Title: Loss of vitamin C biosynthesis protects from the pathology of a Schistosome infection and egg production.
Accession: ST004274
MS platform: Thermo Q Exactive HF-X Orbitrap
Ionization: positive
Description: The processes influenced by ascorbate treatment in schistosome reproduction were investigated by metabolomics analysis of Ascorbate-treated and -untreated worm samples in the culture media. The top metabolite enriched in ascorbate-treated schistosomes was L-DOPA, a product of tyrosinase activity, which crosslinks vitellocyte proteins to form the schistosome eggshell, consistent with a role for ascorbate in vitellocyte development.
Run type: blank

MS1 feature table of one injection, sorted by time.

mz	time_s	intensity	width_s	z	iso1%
757.370	82	3.4e5	9	-	-
192.123	82	3.3e5	10	-	-
126.055	82	2.7e5	31	-	-
186.123	83	1.1e6	11	1	13
277.138	83	4.3e5	7	-	-
120.044	83	2.9e5	6	-	-
419.254	83	2.5e5	8	-	-
388.182	83	2.5e5	8	-	-
223.063	83	2.4e5	11	-	-
190.107	83	1.9e5	11	-	-
165.031	83	1.7e5	10	-	-
218.138	84	8.3e5	8	-	-
150.112	84	6.3e5	16	-	-
202.107	84	2.6e5	8	-	-
198.052	84	2.6e5	6	-	-
638.306	84	2.1e5	6	-	-
89.071	84	1.8e5	9	-	-
111.091	84	1.8e5	10	-	-
685.201	84	1.6e5	9	-	-
300.289	84	1.6e5	6	-	-
249.123	84	1.5e5	6	-	-
104.070	85	1.2e6	13	-	-
90.091	85	8.2e5	11	-	-
133.097	85	7.2e5	8	-	-
246.144	85	6.1e5	8	-	-
199.107	85	3.4e5	9	-	-
332.330	85	3.2e5	8	-	-
195.087	85	3.0e5	13	-	-
355.069	85	2.6e5	10	-	-
84.064	85	2.2e5	7	-	-
127.086	85	1.6e5	9	-	-
115.086	85	1.5e5	9	-	-
231.133	85	1.5e5	6	-	-
245.081	85	1.3e5	7	-	-
268.132	86	1.5e6	8	1	12
220.117	86	9.3e5	8	-	-
172.115	86	4.3e5	9	-	-
177.123	86	4.1e5	7	-	-
273.087	86	3.6e5	9	-	-
694.420	86	3.0e5	8	-	-
367.164	86	2.9e5	8	-	-
181.028	86	2.8e5	9	-	-
444.190	86	2.6e5	8	-	-
152.047	86	2.6e5	7	-	-
136.021	86	2.5e5	10	-	-
144.927	86	2.5e5	8	-	-
285.122	86	2.4e5	8	-	-
398.193	86	2.4e5	6	-	-
445.231	86	2.4e5	7	-	-
113.071	86	2.4e5	10	-	-
116.107	86	2.1e5	7	-	-
81.045	86	2.0e5	13	-	-
96.044	86	1.7e5	13	-	-
331.160	86	1.5e5	6	-	-
136.039	86	1.4e5	6	-	-
211.107	86	1.3e5	7	-	-
135.080	86	1.2e5	7	-	-
701.407	86	1.0e5	7	-	-
305.123	87	1.5e6	8	1	16
178.122	87	1.0e6	6	-	-
213.123	87	9.2e5	11	-	-
112.087	87	8.5e5	11	-	-
721.504	87	5.5e5	10	1	43
254.159	87	4.2e5	9	-	-
313.142	87	3.3e5	8	-	-
166.048	87	3.1e5	5	-	-
242.099	87	3.1e5	8	-	-
170.128	87	2.9e5	9	-	-
125.107	87	2.9e5	8	-	-
128.953	87	2.2e5	9	-	-
235.912	87	2.0e5	7	-	-
380.183	87	1.9e5	8	-	-
286.273	87	1.9e5	9	-	-
166.077	87	1.2e5	8	-	-
77.811	87	1.2e5	9	-	-
109.064	87	1.0e5	9	-	-
198.087	89	1.3e6	8	-	-
353.115	89	1.2e6	10	1	16
123.055	89	9.2e5	9	-	-
204.122	89	6.1e5	7	-	-
146.980	89	4.1e5	7	-	-
166.127	89	3.8e5	8	-	-
441.131	89	2.2e5	7	-	-
245.113	89	2.0e5	3	-	-
104.992	89	2.0e5	5	-	-
684.201	89	1.9e5	9	-	-
342.335	89	1.7e5	9	-	-
213.159	89	1.6e5	18	-	-
105.042	89	1.6e5	8	-	-
158.153	89	1.4e5	7	-	-
407.158	90	2.1e5	7	-	-
124.039	90	1.4e5	7	-	-
199.001	90	1.2e5	7	-	-
190.086	92	3.7e5	6	-	-
199.090	94	8.4e4	17	-	-
107.060	96	1.1e5	14	-	-
70.065	96	1.1e5	17	-	-
121.064	96	7.6e4	32	-	-
136.086	96	7.5e4	9	-	-
138.066	96	7.1e4	44	-	-
110.060	97	9.9e4	43	-	-
169.097	97	6.0e4	9	-	-
464.142	98	1.5e5	5	-	-
180.065	98	1.4e5	14	-	-
239.094	98	1.1e5	10	-	-
132.065	98	1.0e5	18	-	-
153.102	98	6.3e4	8	-	-
445.118	99	5.9e5	20	-	-
462.145	99	5.2e5	30	-	-
162.076	99	3.6e5	18	-	-
166.047	99	3.0e5	10	-	-
429.087	99	2.7e5	12	-	-
402.178	99	1.5e5	37	-	-
665.457	99	1.4e5	6	-	-
221.084	99	1.3e5	21	-	-
698.253	99	1.1e5	28	-	-
372.099	99	1.1e5	14	-	-
206.991	99	8.5e4	17	-	-
170.096	99	8.5e4	6	-	-
178.035	99	6.0e4	8	-	-
177.074	99	5.6e4	7	-	-
188.091	99	5.5e4	5	-	-
447.115	100	1.5e5	27	-	-
107.085	100	1.0e5	25	-	-
167.082	100	8.9e4	15	-	-
701.407	100	8.8e4	12	-	-
94.045	100	6.3e4	17	-	-
516.300	100	4.9e4	12	-	-
166.082	101	4.0e5	12	-	-
194.117	101	1.8e5	12	-	-
143.081	101	1.0e5	17	-	-
217.133	101	8.3e4	9	-	-
192.159	101	7.5e4	17	-	-
113.059	101	6.8e4	25	-	-
151.086	101	5.6e4	15	-	-
773.273	101	5.3e4	21	-	-
144.982	102	1.4e6	7	-	-
114.091	102	1.0e6	36	1	5
268.132	102	9.6e5	12	-	-
376.258	102	3.7e5	12	-	-
176.070	102	3.6e5	8	-	-
170.128	102	2.7e5	10	-	-
185.092	102	2.4e5	16	-	-
309.126	102	2.0e5	13	-	-
217.104	102	1.6e5	8	-	-
204.995	102	1.5e5	16	-	-
286.273	102	1.2e5	13	-	-
684.200	102	1.0e5	9	-	-
399.248	102	9.4e4	7	-	-
112.075	102	7.3e4	20	-	-
507.193	102	7.1e4	9	-	-
133.076	102	6.4e4	15	-	-
445.231	102	6.1e4	7	-	-
182.190	102	5.8e4	22	-	-
721.504	104	2.3e5	13	-	-
446.118	104	1.4e5	17	-	-
305.134	104	5.4e4	7	-	-
113.107	105	7.5e4	40	-	-
192.101	105	7.4e4	20	-	-
190.143	105	6.8e4	13	-	-
251.054	105	6.0e4	12	-	-
197.000	105	6.0e4	5	-	-
211.078	105	5.4e4	17	-	-
166.090	106	4.9e5	7	-	-
166.046	106	3.4e5	9	-	-
166.080	106	2.6e5	8	-	-
149.070	106	1.1e5	13	-	-
419.314	106	1.1e5	26	-	-
136.075	106	7.3e4	8	-	-
153.065	106	6.8e4	13	-	-
248.058	107	1.3e5	16	-	-
388.182	107	8.7e4	9	-	-
120.065	107	7.5e4	14	-	-
108.044	107	5.2e4	15	-	-
686.200	107	5.1e4	8	-	-
144.065	108	1.4e5	28	-	-
118.110	108	7.8e4	18	-	-
226.191	108	6.7e4	16	-	-
137.070	109	1.1e5	24	-	-
227.102	109	7.9e4	33	-	-
482.403	109	4.8e4	9	-	-
215.102	111	3.9e5	23	-	-
254.042	111	2.2e5	7	-	-
355.062	111	2.0e5	24	-	-
261.109	111	1.7e5	9	-	-
637.303	111	1.6e5	8	-	-
261.087	111	9.7e4	22	-	-
197.092	111	9.5e4	14	-	-
634.449	111	8.4e4	8	-	-
138.091	111	7.7e4	15	-	-
129.065	111	6.5e4	10	-	-
692.404	111	6.1e4	14	-	-
208.118	112	4.0e5	19	-	-
78.955	112	2.3e5	10	-	-
100.075	112	2.0e5	37	-	-
136.940	112	1.6e5	10	-	-
94.929	112	1.5e5	10	-	-
120.966	112	1.5e5	24	-	-
96.922	112	1.3e5	21	-	-
160.901	112	1.3e5	20	-	-
